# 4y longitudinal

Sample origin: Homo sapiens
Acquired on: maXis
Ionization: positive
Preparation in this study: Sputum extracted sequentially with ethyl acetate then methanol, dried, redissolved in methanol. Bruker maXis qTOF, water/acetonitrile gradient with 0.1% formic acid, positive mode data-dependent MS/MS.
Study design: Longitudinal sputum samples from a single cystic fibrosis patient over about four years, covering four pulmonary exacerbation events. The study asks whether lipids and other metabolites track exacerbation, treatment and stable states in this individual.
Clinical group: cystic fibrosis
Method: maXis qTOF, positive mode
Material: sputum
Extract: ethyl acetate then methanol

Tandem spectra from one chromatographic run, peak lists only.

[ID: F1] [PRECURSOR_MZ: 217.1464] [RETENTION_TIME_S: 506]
| mz | Rel. Int. |
| ----- | ----- |
| 98.974 | 46 |
| 100.990 | 28 |
| 109.099 | 30 |
| 131.004 | 100 |
| 138.107 | 30 |
| 149.012 | 44 |
| 158.931 | 35 |
| 160.077 | 25 |
| 167.030 | 17 |
| 188.151 | 15 |
| 189.105 | 19 |
| 199.999 | 15 |
| 210.050 | 19 |
| 212.921 | 19 |
$$$$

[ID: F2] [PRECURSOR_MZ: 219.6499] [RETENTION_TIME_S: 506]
| mz | Rel. Int. |
| ----- | ----- |
| 98.970 | 20 |
| 100.993 | 21 |
| 112.992 | 24 |
| 131.002 | 100 |
| 131.091 | 4 |
| 132.008 | 14 |
| 133.032 | 20 |
| 133.071 | 24 |
| 149.012 | 38 |
| 152.957 | 14 |
| 159.011 | 11 |
| 161.051 | 5 |
| 167.024 | 28 |
| 211.115 | 17 |
$$$$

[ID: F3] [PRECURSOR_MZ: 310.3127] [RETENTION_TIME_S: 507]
| mz | Rel. Int. |
| ----- | ----- |
| 97.061 | 48 |
| 97.109 | 75 |
| 107.085 | 96 |
| 110.980 | 50 |
| 111.080 | 100 |
| 114.130 | 52 |
| 117.998 | 52 |
| 121.102 | 53 |
| 125.099 | 56 |
| 127.073 | 54 |
| 149.129 | 46 |
| 180.925 | 45 |
| 216.019 | 47 |
| 270.920 | 51 |
$$$$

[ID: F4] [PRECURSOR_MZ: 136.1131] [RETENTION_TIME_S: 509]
| mz | Rel. Int. |
| ----- | ----- |
| 94.063 | 4 |
| 104.065 | 16 |
| 106.065 | 29 |
| 117.057 | 10 |
| 120.080 | 47 |
| 121.091 | 100 |
| 122.088 | 25 |
| 134.095 | 28 |
| 136.114 | 75 |
$$$$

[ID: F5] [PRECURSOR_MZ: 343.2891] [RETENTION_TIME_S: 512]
| mz | Rel. Int. |
| ----- | ----- |
| 125.003 | 7 |
| 184.073 | 75 |
| 185.079 | 34 |
| 225.101 | 30 |
| 256.257 | 21 |
| 264.271 | 100 |
| 265.272 | 27 |
| 313.201 | 16 |
| 323.244 | 18 |
| 328.165 | 19 |
| 333.228 | 15 |
| 337.365 | 14 |
| 341.269 | 29 |
| 341.298 | 23 |
$$$$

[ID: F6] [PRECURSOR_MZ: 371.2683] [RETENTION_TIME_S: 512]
| mz | Rel. Int. |
| ----- | ----- |
| 104.108 | 36 |
| 162.947 | 30 |
| 180.958 | 84 |
| 240.031 | 31 |
| 243.156 | 28 |
| 252.157 | 28 |
| 253.144 | 28 |
| 264.282 | 65 |
| 287.177 | 29 |
| 362.266 | 100 |
| 362.761 | 50 |
| 368.433 | 34 |
| 369.426 | 37 |
| 371.266 | 52 |
$$$$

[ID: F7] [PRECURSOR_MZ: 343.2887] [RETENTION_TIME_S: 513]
| mz | Rel. Int. |
| ----- | ----- |
| 124.998 | 27 |
| 148.951 | 25 |
| 164.920 | 14 |
| 183.862 | 21 |
| 184.076 | 100 |
| 185.071 | 23 |
| 197.086 | 13 |
| 206.935 | 27 |
| 208.952 | 18 |
| 240.186 | 19 |
| 256.263 | 22 |
| 264.268 | 84 |
| 265.274 | 21 |
| 301.216 | 12 |
$$$$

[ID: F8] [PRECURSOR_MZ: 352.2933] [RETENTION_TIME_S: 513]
| mz | Rel. Int. |
| ----- | ----- |
| 95.087 | 4 |
| 105.117 | 3 |
| 121.104 | 3 |
| 124.999 | 4 |
| 166.070 | 3 |
| 184.075 | 100 |
| 185.073 | 7 |
| 186.082 | 4 |
| 256.267 | 4 |
| 264.269 | 59 |
| 265.274 | 17 |
| 266.274 | 4 |
$$$$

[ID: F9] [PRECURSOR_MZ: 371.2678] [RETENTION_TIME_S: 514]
| mz | Rel. Int. |
| ----- | ----- |
| 135.118 | 29 |
| 167.064 | 27 |
| 184.075 | 27 |
| 222.022 | 42 |
| 248.156 | 32 |
| 258.042 | 28 |
| 264.270 | 44 |
| 284.878 | 27 |
| 330.231 | 29 |
| 359.750 | 31 |
| 362.260 | 100 |
| 362.762 | 31 |
| 369.432 | 44 |
| 371.270 | 40 |
$$$$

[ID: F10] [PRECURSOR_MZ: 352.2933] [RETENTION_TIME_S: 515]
| mz | Rel. Int. |
| ----- | ----- |
| 125.001 | 8 |
| 184.075 | 100 |
| 185.079 | 13 |
| 256.272 | 4 |
| 264.271 | 49 |
| 265.274 | 13 |
$$$$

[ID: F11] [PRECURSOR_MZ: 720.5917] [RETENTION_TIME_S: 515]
| mz | Rel. Int. |
| ----- | ----- |
| 125.003 | 10 |
| 183.097 | 7 |
| 184.075 | 100 |
| 185.073 | 7 |
| 186.080 | 5 |
| 226.954 | 10 |
| 311.920 | 5 |
| 520.519 | 6 |
| 542.503 | 6 |
| 563.549 | 5 |
| 655.503 | 5 |
| 666.490 | 6 |
| 716.560 | 5 |
| 720.599 | 7 |
$$$$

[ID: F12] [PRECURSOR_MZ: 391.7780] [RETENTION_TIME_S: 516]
| mz | Rel. Int. |
| ----- | ----- |
| 149.023 | 23 |
| 240.034 | 21 |
| 248.146 | 22 |
| 258.043 | 20 |
| 356.771 | 27 |
| 361.241 | 16 |
| 362.261 | 100 |
| 362.764 | 59 |
| 363.259 | 25 |
| 371.267 | 87 |
| 371.769 | 25 |
| 372.269 | 47 |
| 380.274 | 29 |
| 380.773 | 21 |
$$$$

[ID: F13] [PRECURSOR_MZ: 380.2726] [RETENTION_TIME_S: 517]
| mz | Rel. Int. |
| ----- | ----- |
| 107.963 | 69 |
| 158.959 | 50 |
| 162.942 | 57 |
| 175.033 | 72 |
| 179.064 | 55 |
| 285.053 | 61 |
| 321.251 | 60 |
| 323.180 | 48 |
| 331.222 | 51 |
| 340.225 | 58 |
| 352.878 | 55 |
| 372.282 | 100 |
| 376.178 | 59 |
| 378.347 | 56 |
$$$$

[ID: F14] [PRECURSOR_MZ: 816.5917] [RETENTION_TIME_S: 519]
| mz | Rel. Int. |
| ----- | ----- |
| 184.075 | 100 |
| 185.075 | 11 |
| 208.000 | 18 |
| 210.005 | 5 |
| 544.819 | 5 |
| 635.552 | 5 |
| 666.498 | 8 |
| 725.560 | 5 |
| 757.516 | 16 |
| 761.916 | 5 |
| 768.593 | 5 |
| 813.709 | 5 |
| 814.707 | 5 |
| 816.592 | 20 |
$$$$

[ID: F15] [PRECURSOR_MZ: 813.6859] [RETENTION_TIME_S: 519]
| mz | Rel. Int. |
| ----- | ----- |
| 184.075 | 100 |
| 185.073 | 8 |
| 207.999 | 24 |
| 269.227 | 4 |
| 366.141 | 6 |
| 629.558 | 7 |
| 630.572 | 5 |
| 643.251 | 5 |
| 666.482 | 6 |
| 725.554 | 6 |
| 726.604 | 5 |
| 757.521 | 5 |
| 758.517 | 10 |
| 809.582 | 9 |
$$$$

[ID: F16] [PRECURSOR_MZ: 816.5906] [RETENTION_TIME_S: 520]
| mz | Rel. Int. |
| ----- | ----- |
| 104.110 | 6 |
| 173.022 | 6 |
| 184.075 | 100 |
| 185.077 | 8 |
| 207.999 | 12 |
| 209.007 | 6 |
| 339.294 | 8 |
| 371.906 | 7 |
| 536.388 | 6 |
| 611.551 | 6 |
| 633.529 | 7 |
| 757.513 | 17 |
| 758.533 | 13 |
| 816.599 | 26 |
$$$$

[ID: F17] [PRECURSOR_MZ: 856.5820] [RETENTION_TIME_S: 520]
| mz | Rel. Int. |
| ----- | ----- |
| 184.075 | 100 |
| 185.080 | 24 |
| 664.174 | 15 |
| 706.437 | 16 |
| 725.554 | 36 |
| 782.570 | 15 |
| 787.530 | 24 |
| 790.575 | 19 |
| 791.567 | 15 |
| 809.513 | 37 |
| 810.537 | 15 |
| 811.502 | 17 |
| 852.701 | 17 |
| 856.589 | 36 |
$$$$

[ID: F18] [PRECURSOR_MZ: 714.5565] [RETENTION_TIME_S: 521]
| mz | Rel. Int. |
| ----- | ----- |
| 125.002 | 15 |
| 135.007 | 14 |
| 184.074 | 100 |
| 185.079 | 34 |
| 243.948 | 16 |
| 378.283 | 16 |
| 609.803 | 16 |
| 652.434 | 14 |
| 656.487 | 28 |
| 667.481 | 14 |
| 675.293 | 16 |
| 676.286 | 20 |
| 703.591 | 43 |
| 704.557 | 27 |
$$$$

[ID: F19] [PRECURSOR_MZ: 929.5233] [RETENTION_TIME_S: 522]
| mz | Rel. Int. |
| ----- | ----- |
| 667.491 | 40 |
| 704.592 | 20 |
| 725.567 | 100 |
| 725.618 | 23 |
| 725.699 | 21 |
| 726.570 | 36 |
| 727.571 | 33 |
| 772.744 | 20 |
| 776.416 | 21 |
| 794.622 | 38 |
| 795.559 | 22 |
| 800.687 | 23 |
| 830.709 | 21 |
| 925.033 | 23 |
$$$$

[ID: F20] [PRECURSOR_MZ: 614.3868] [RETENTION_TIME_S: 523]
| mz | Rel. Int. |
| ----- | ----- |
| 126.055 | 37 |
| 138.056 | 100 |
| 168.067 | 86 |
| 169.072 | 32 |
| 186.076 | 61 |
| 204.089 | 84 |
| 264.268 | 63 |
| 366.146 | 82 |
| 502.501 | 53 |
| 504.505 | 31 |
| 520.507 | 79 |
| 521.521 | 28 |
| 522.524 | 23 |
| 538.530 | 23 |
$$$$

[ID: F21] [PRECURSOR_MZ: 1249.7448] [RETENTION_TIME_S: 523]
| mz | Rel. Int. |
| ----- | ----- |
| 104.105 | 18 |
| 666.482 | 16 |
| 725.564 | 57 |
| 726.575 | 21 |
| 740.577 | 20 |
| 750.533 | 15 |
| 794.532 | 19 |
| 808.619 | 16 |
| 1066.583 | 16 |
| 1130.106 | 16 |
| 1150.179 | 15 |
| 1223.115 | 15 |
| 1226.375 | 14 |
| 1249.757 | 100 |
$$$$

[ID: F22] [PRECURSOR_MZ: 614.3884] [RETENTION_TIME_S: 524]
| mz | Rel. Int. |
| ----- | ----- |
| 138.057 | 92 |
| 144.067 | 19 |
| 168.067 | 100 |
| 186.077 | 40 |
| 204.087 | 72 |
| 241.075 | 14 |
| 264.272 | 44 |
| 275.887 | 13 |
| 366.144 | 42 |
| 367.148 | 26 |
| 502.509 | 33 |
| 520.511 | 61 |
| 521.519 | 65 |
| 552.801 | 15 |
$$$$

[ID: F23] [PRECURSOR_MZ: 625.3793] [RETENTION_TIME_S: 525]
| mz | Rel. Int. |
| ----- | ----- |
| 226.947 | 35 |
| 264.269 | 100 |
| 308.905 | 36 |
| 312.040 | 36 |
| 376.900 | 34 |
| 432.842 | 35 |
| 467.241 | 36 |
| 502.497 | 40 |
| 520.514 | 41 |
| 572.905 | 44 |
| 616.363 | 97 |
| 616.862 | 34 |
| 616.899 | 36 |
| 622.040 | 34 |
$$$$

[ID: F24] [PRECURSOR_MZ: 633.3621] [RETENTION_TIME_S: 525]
| mz | Rel. Int. |
| ----- | ----- |
| 158.961 | 41 |
| 180.117 | 49 |
| 200.956 | 62 |
| 226.952 | 100 |
| 242.923 | 35 |
| 335.251 | 37 |
| 336.922 | 48 |
| 362.925 | 55 |
| 366.140 | 37 |
| 450.796 | 37 |
| 473.167 | 40 |
| 512.800 | 38 |
| 599.901 | 36 |
| 631.323 | 44 |
$$$$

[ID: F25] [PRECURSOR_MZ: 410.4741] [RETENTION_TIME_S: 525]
| mz | Rel. Int. |
| ----- | ----- |
| 107.087 | 17 |
| 162.944 | 25 |
| 163.022 | 18 |
| 180.954 | 13 |
| 198.970 | 27 |
| 240.013 | 13 |
| 264.269 | 12 |
| 312.226 | 13 |
| 321.211 | 13 |
| 323.262 | 13 |
| 341.228 | 12 |
| 371.764 | 13 |
| 408.408 | 12 |
| 410.475 | 100 |
$$$$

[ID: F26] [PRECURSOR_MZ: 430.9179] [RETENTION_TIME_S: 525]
| mz | Rel. Int. |
| ----- | ----- |
| 121.101 | 49 |
| 124.999 | 48 |
| 158.965 | 98 |
| 166.943 | 54 |
| 172.951 | 43 |
| 215.145 | 67 |
| 226.953 | 100 |
| 252.261 | 46 |
| 301.897 | 46 |
| 313.212 | 55 |
| 337.210 | 55 |
| 361.199 | 54 |
| 392.112 | 44 |
| 394.393 | 48 |
$$$$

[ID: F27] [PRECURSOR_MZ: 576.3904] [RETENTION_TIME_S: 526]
| mz | Rel. Int. |
| ----- | ----- |
| 169.195 | 24 |
| 283.177 | 13 |
| 304.916 | 12 |
| 310.141 | 14 |
| 348.899 | 13 |
| 382.816 | 15 |
| 414.840 | 19 |
| 440.160 | 14 |
| 447.910 | 17 |
| 460.824 | 22 |
| 506.841 | 20 |
| 534.863 | 14 |
| 573.433 | 16 |
| 576.390 | 100 |
$$$$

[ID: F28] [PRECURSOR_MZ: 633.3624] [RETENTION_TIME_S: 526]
| mz | Rel. Int. |
| ----- | ----- |
| 226.951 | 100 |
| 250.154 | 41 |
| 251.118 | 41 |
| 335.211 | 39 |
| 362.922 | 59 |
| 363.926 | 48 |
| 430.899 | 36 |
| 430.931 | 56 |
| 450.800 | 45 |
| 451.308 | 35 |
| 526.834 | 35 |
| 555.363 | 44 |
| 631.350 | 44 |
| 633.355 | 62 |
$$$$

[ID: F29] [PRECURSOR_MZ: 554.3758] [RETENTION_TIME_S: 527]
| mz | Rel. Int. |
| ----- | ----- |
| 101.058 | 28 |
| 149.017 | 25 |
| 184.076 | 27 |
| 220.934 | 22 |
| 264.270 | 22 |
| 266.904 | 24 |
| 285.961 | 26 |
| 449.271 | 23 |
| 474.804 | 25 |
| 477.349 | 47 |
| 542.494 | 20 |
| 551.368 | 28 |
| 552.332 | 24 |
| 554.378 | 100 |
$$$$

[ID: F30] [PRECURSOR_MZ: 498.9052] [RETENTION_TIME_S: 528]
| mz | Rel. Int. |
| ----- | ----- |
| 107.965 | 32 |
| 122.035 | 26 |
| 158.965 | 63 |
| 184.075 | 27 |
| 226.954 | 100 |
| 253.943 | 25 |
| 254.914 | 35 |
| 264.270 | 31 |
| 292.915 | 34 |
| 294.949 | 29 |
| 322.875 | 32 |
| 460.806 | 29 |
| 466.343 | 35 |
| 476.988 | 24 |
$$$$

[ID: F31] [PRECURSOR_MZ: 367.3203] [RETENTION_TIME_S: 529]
| mz | Rel. Int. |
| ----- | ----- |
| 184.068 | 100 |
| 204.932 | 61 |
| 215.168 | 71 |
| 300.898 | 84 |
| 325.323 | 91 |
| 326.347 | 70 |
| 328.212 | 36 |
| 328.277 | 17 |
$$$$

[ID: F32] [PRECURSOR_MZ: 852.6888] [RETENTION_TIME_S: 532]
| mz | Rel. Int. |
| ----- | ----- |
| 151.167 | 7 |
| 164.997 | 4 |
| 184.076 | 100 |
| 226.952 | 5 |
| 329.251 | 4 |
| 332.263 | 5 |
| 401.165 | 5 |
| 424.351 | 4 |
| 784.584 | 4 |
| 790.606 | 5 |
| 848.664 | 7 |
| 849.661 | 10 |
| 850.694 | 4 |
| 852.689 | 20 |
$$$$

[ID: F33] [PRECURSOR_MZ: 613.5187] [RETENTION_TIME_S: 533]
| mz | Rel. Int. |
| ----- | ----- |
| 204.995 | 8 |
| 226.950 | 11 |
| 265.271 | 8 |
| 270.980 | 9 |
| 329.244 | 100 |
| 330.248 | 32 |
| 330.326 | 10 |
| 341.254 | 10 |
| 388.330 | 8 |
| 442.217 | 8 |
| 477.271 | 8 |
| 555.384 | 8 |
| 611.317 | 8 |
| 611.406 | 8 |
$$$$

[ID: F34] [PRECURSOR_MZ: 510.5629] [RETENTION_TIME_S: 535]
| mz | Rel. Int. |
| ----- | ----- |
| 135.002 | 9 |
| 137.064 | 10 |
| 286.321 | 20 |
| 300.098 | 10 |
| 306.183 | 11 |
| 322.876 | 12 |
| 341.177 | 9 |
| 360.866 | 9 |
| 362.263 | 13 |
| 375.345 | 11 |
| 469.274 | 10 |
| 492.551 | 18 |
| 508.575 | 10 |
| 510.565 | 100 |
$$$$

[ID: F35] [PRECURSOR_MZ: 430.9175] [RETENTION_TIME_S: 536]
| mz | Rel. Int. |
| ----- | ----- |
| 158.962 | 40 |
| 226.952 | 100 |
| 241.984 | 12 |
| 307.263 | 12 |
| 316.857 | 12 |
| 317.215 | 12 |
| 321.230 | 20 |
| 322.876 | 12 |
| 327.214 | 15 |
| 337.196 | 16 |
| 349.256 | 19 |
| 365.079 | 17 |
| 367.255 | 15 |
| 373.320 | 12 |
$$$$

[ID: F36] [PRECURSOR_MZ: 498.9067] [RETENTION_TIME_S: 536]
| mz | Rel. Int. |
| ----- | ----- |
| 135.058 | 12 |
| 158.966 | 34 |
| 226.953 | 100 |
| 227.956 | 15 |
| 294.938 | 12 |
| 309.171 | 12 |
| 315.901 | 13 |
| 322.865 | 12 |
| 351.152 | 14 |
| 362.854 | 11 |
| 366.857 | 15 |
| 370.882 | 18 |
| 466.343 | 20 |
| 466.833 | 12 |
$$$$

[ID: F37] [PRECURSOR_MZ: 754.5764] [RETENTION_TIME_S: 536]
| mz | Rel. Int. |
| ----- | ----- |
| 133.101 | 37 |
| 184.074 | 100 |
| 203.182 | 37 |
| 329.238 | 35 |
| 337.274 | 45 |
| 361.271 | 42 |
| 365.300 | 35 |
| 366.175 | 44 |
| 418.313 | 36 |
| 522.617 | 36 |
| 552.498 | 43 |
| 569.299 | 43 |
| 613.561 | 39 |
| 666.489 | 42 |
$$$$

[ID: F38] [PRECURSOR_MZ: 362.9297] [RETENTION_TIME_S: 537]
| mz | Rel. Int. |
| ----- | ----- |
| 158.965 | 100 |
| 212.918 | 74 |
| 226.951 | 80 |
| 227.959 | 50 |
| 243.131 | 71 |
| 246.235 | 70 |
| 264.274 | 52 |
| 284.885 | 52 |
| 294.932 | 61 |
| 300.891 | 68 |
| 341.243 | 57 |
| 350.246 | 59 |
| 361.186 | 76 |
| 361.214 | 70 |
$$$$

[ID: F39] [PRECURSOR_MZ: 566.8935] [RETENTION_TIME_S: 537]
| mz | Rel. Int. |
| ----- | ----- |
| 129.057 | 45 |
| 158.963 | 97 |
| 226.954 | 100 |
| 227.956 | 42 |
| 229.961 | 31 |
| 240.922 | 37 |
| 242.142 | 32 |
| 249.270 | 31 |
| 300.291 | 32 |
| 322.862 | 32 |
| 371.273 | 35 |
| 390.866 | 35 |
| 426.835 | 31 |
| 542.494 | 36 |
$$$$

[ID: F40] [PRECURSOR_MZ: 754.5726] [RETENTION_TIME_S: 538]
| mz | Rel. Int. |
| ----- | ----- |
| 129.990 | 45 |
| 184.078 | 100 |
| 185.078 | 38 |
| 185.137 | 42 |
| 200.952 | 42 |
| 203.173 | 44 |
| 301.900 | 45 |
| 339.286 | 52 |
| 613.551 | 57 |
| 710.553 | 41 |
| 725.557 | 52 |
| 751.548 | 45 |
| 752.546 | 82 |
| 754.571 | 44 |
$$$$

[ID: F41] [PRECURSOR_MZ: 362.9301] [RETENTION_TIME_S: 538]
| mz | Rel. Int. |
| ----- | ----- |
| 104.966 | 27 |
| 158.964 | 100 |
| 161.200 | 18 |
| 162.189 | 15 |
| 162.915 | 25 |
| 165.091 | 26 |
| 207.103 | 29 |
| 227.184 | 26 |
| 232.067 | 27 |
| 268.304 | 30 |
| 278.900 | 21 |
| 300.895 | 23 |
| 361.260 | 18 |
$$$$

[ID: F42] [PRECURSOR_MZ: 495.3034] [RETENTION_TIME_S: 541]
| mz | Rel. Int. |
| ----- | ----- |
| 155.009 | 15 |
| 158.963 | 13 |
| 193.080 | 14 |
| 242.920 | 11 |
| 322.858 | 15 |
| 336.353 | 14 |
| 357.178 | 10 |
| 380.891 | 21 |
| 393.769 | 13 |
| 415.327 | 12 |
| 419.392 | 13 |
| 439.213 | 10 |
| 461.294 | 16 |
| 495.303 | 100 |
$$$$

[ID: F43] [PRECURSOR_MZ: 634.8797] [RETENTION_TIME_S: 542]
| mz | Rel. Int. |
| ----- | ----- |
| 158.965 | 43 |
| 162.100 | 26 |
| 226.954 | 100 |
| 227.958 | 43 |
| 249.928 | 24 |
| 294.944 | 26 |
| 345.055 | 25 |
| 390.874 | 26 |
| 414.265 | 24 |
| 430.915 | 24 |
| 434.367 | 27 |
| 559.493 | 25 |
| 584.486 | 25 |
| 591.454 | 25 |
$$$$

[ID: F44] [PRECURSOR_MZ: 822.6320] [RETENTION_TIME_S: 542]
| mz | Rel. Int. |
| ----- | ----- |
| 111.114 | 15 |
| 183.089 | 14 |
| 184.075 | 100 |
| 186.085 | 16 |
| 362.278 | 14 |
| 414.876 | 15 |
| 461.229 | 16 |
| 570.806 | 14 |
| 640.573 | 14 |
| 669.791 | 18 |
| 759.531 | 18 |
| 762.577 | 21 |
| 820.609 | 19 |
| 822.637 | 35 |
$$$$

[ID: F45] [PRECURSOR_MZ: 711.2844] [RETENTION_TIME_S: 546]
| mz | Rel. Int. |
| ----- | ----- |
| 158.969 | 7 |
| 184.075 | 14 |
| 185.087 | 7 |
| 186.079 | 8 |
| 293.096 | 9 |
| 337.207 | 7 |
| 432.851 | 11 |
| 439.213 | 8 |
| 643.296 | 100 |
| 643.463 | 9 |
| 644.303 | 36 |
| 644.372 | 11 |
| 646.298 | 7 |
| 694.764 | 8 |
$$$$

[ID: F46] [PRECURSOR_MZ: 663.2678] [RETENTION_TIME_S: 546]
| mz | Rel. Int. |
| ----- | ----- |
| 200.955 | 46 |
| 336.199 | 25 |
| 510.214 | 25 |
| 527.863 | 26 |
| 565.260 | 96 |
| 621.315 | 100 |
| 622.255 | 28 |
| 622.322 | 52 |
| 623.320 | 45 |
| 643.291 | 38 |
| 644.307 | 33 |
| 660.276 | 33 |
| 661.289 | 29 |
| 661.427 | 25 |
$$$$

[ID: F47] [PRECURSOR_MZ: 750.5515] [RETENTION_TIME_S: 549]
| mz | Rel. Int. |
| ----- | ----- |
| 163.150 | 12 |
| 184.075 | 66 |
| 185.078 | 12 |
| 361.275 | 64 |
| 362.281 | 18 |
| 387.301 | 12 |
| 390.278 | 16 |
| 413.268 | 100 |
| 414.273 | 44 |
| 415.282 | 13 |
| 609.519 | 11 |
| 704.481 | 19 |
| 746.524 | 14 |
| 748.540 | 11 |
$$$$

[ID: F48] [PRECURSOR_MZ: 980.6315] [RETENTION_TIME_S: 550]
| mz | Rel. Int. |
| ----- | ----- |
| 340.156 | 16 |
| 360.332 | 15 |
| 362.244 | 16 |
| 362.930 | 21 |
| 553.892 | 22 |
| 643.303 | 100 |
| 644.299 | 34 |
| 644.387 | 19 |
| 645.303 | 16 |
| 684.333 | 17 |
| 796.648 | 17 |
| 818.701 | 17 |
| 858.709 | 17 |
| 865.060 | 17 |
$$$$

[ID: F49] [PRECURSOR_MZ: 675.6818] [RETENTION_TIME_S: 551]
| mz | Rel. Int. |
| ----- | ----- |
| 152.153 | 26 |
| 158.964 | 25 |
| 177.167 | 29 |
| 184.077 | 34 |
| 200.954 | 66 |
| 227.217 | 25 |
| 236.236 | 32 |
| 265.966 | 36 |
| 321.319 | 38 |
| 322.326 | 37 |
| 337.111 | 29 |
| 338.345 | 100 |
| 339.348 | 35 |
| 404.930 | 28 |
$$$$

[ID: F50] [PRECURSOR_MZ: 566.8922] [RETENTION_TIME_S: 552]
| mz | Rel. Int. |
| ----- | ----- |
| 158.963 | 39 |
| 164.941 | 9 |
| 184.073 | 10 |
| 209.067 | 10 |
| 216.929 | 9 |
| 226.952 | 100 |
| 227.031 | 12 |
| 227.947 | 10 |
| 249.258 | 11 |
| 319.054 | 11 |
| 322.869 | 10 |
| 324.860 | 11 |
| 335.955 | 9 |
| 433.290 | 12 |
$$$$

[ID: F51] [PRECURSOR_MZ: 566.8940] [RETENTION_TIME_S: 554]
| mz | Rel. Int. |
| ----- | ----- |
| 104.110 | 16 |
| 158.964 | 55 |
| 165.163 | 20 |
| 226.953 | 100 |
| 227.962 | 21 |
| 244.956 | 13 |
| 280.158 | 14 |
| 284.301 | 18 |
| 287.157 | 13 |
| 301.897 | 20 |
| 437.209 | 13 |
| 522.303 | 17 |
| 542.496 | 14 |
| 564.565 | 15 |
$$$$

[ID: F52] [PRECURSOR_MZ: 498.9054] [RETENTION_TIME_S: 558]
| mz | Rel. Int. |
| ----- | ----- |
| 123.049 | 17 |
| 129.055 | 22 |
| 158.966 | 100 |
| 161.030 | 15 |
| 176.982 | 16 |
| 226.953 | 53 |
| 237.111 | 20 |
| 294.939 | 18 |
| 295.147 | 15 |
| 318.830 | 21 |
| 322.856 | 17 |
| 361.347 | 16 |
| 456.833 | 16 |
| 497.188 | 18 |
$$$$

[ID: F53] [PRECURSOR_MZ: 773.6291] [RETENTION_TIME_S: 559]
| mz | Rel. Int. |
| ----- | ----- |
| 120.966 | 5 |
| 164.010 | 9 |
| 184.075 | 100 |
| 185.078 | 5 |
| 226.952 | 5 |
| 414.279 | 3 |
| 631.518 | 4 |
| 729.491 | 12 |
| 730.490 | 6 |
| 770.607 | 4 |
| 771.499 | 3 |
$$$$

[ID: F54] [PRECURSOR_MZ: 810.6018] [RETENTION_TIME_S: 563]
| mz | Rel. Int. |
| ----- | ----- |
| 135.005 | 11 |
| 184.075 | 100 |
| 185.076 | 18 |
| 207.999 | 13 |
| 270.111 | 12 |
| 336.932 | 16 |
| 337.270 | 15 |
| 339.288 | 14 |
| 670.889 | 10 |
| 749.534 | 24 |
| 751.555 | 11 |
| 807.510 | 10 |
| 808.592 | 13 |
| 810.603 | 29 |
$$$$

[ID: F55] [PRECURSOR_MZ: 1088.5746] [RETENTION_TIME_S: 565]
| mz | Rel. Int. |
| ----- | ----- |
| 421.224 | 38 |
| 502.500 | 33 |
| 582.884 | 36 |
| 608.874 | 36 |
| 708.634 | 57 |
| 812.619 | 40 |
| 884.621 | 76 |
| 885.623 | 81 |
| 886.596 | 60 |
| 906.583 | 100 |
| 928.468 | 33 |
| 954.617 | 33 |
| 970.188 | 47 |
| 986.728 | 33 |
$$$$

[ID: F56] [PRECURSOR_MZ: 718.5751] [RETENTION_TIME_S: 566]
| mz | Rel. Int. |
| ----- | ----- |
| 130.965 | 6 |
| 174.944 | 9 |
| 184.075 | 100 |
| 185.086 | 9 |
| 226.954 | 11 |
| 243.942 | 6 |
| 270.984 | 8 |
| 302.146 | 6 |
| 339.288 | 11 |
| 378.902 | 7 |
| 398.900 | 6 |
| 535.872 | 8 |
| 538.521 | 15 |
| 628.751 | 12 |
$$$$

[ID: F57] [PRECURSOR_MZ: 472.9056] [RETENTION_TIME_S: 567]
| mz | Rel. Int. |
| ----- | ----- |
| 129.990 | 85 |
| 130.995 | 81 |
| 135.002 | 71 |
| 136.010 | 66 |
| 200.954 | 100 |
| 225.140 | 56 |
| 253.138 | 73 |
| 264.270 | 70 |
| 270.977 | 67 |
| 282.277 | 58 |
| 330.896 | 82 |
| 334.974 | 59 |
| 362.138 | 64 |
| 414.224 | 60 |
$$$$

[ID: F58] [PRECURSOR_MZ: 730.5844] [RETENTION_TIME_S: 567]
| mz | Rel. Int. |
| ----- | ----- |
| 184.074 | 100 |
| 185.072 | 14 |
| 200.949 | 16 |
| 249.162 | 18 |
| 289.289 | 13 |
| 337.275 | 19 |
| 339.289 | 23 |
| 392.289 | 23 |
| 458.869 | 14 |
| 533.824 | 13 |
| 552.305 | 14 |
| 584.240 | 14 |
| 684.501 | 15 |
| 728.548 | 15 |
$$$$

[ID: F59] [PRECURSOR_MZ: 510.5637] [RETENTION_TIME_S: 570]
| mz | Rel. Int. |
| ----- | ----- |
| 140.956 | 14 |
| 174.952 | 19 |
| 218.963 | 14 |
| 237.105 | 14 |
| 254.277 | 29 |
| 268.294 | 14 |
| 282.310 | 14 |
| 283.315 | 13 |
| 286.328 | 15 |
| 322.865 | 13 |
| 382.839 | 16 |
| 441.301 | 14 |
| 443.321 | 13 |
| 510.566 | 100 |
$$$$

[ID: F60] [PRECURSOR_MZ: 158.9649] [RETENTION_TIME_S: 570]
| mz | Rel. Int. |
| ----- | ----- |
| 104.049 | 51 |
| 105.857 | 17 |
| 115.057 | 18 |
| 117.991 | 64 |
| 130.051 | 43 |
| 134.100 | 56 |
| 145.076 | 86 |
| 146.087 | 100 |
| 147.135 | 40 |
$$$$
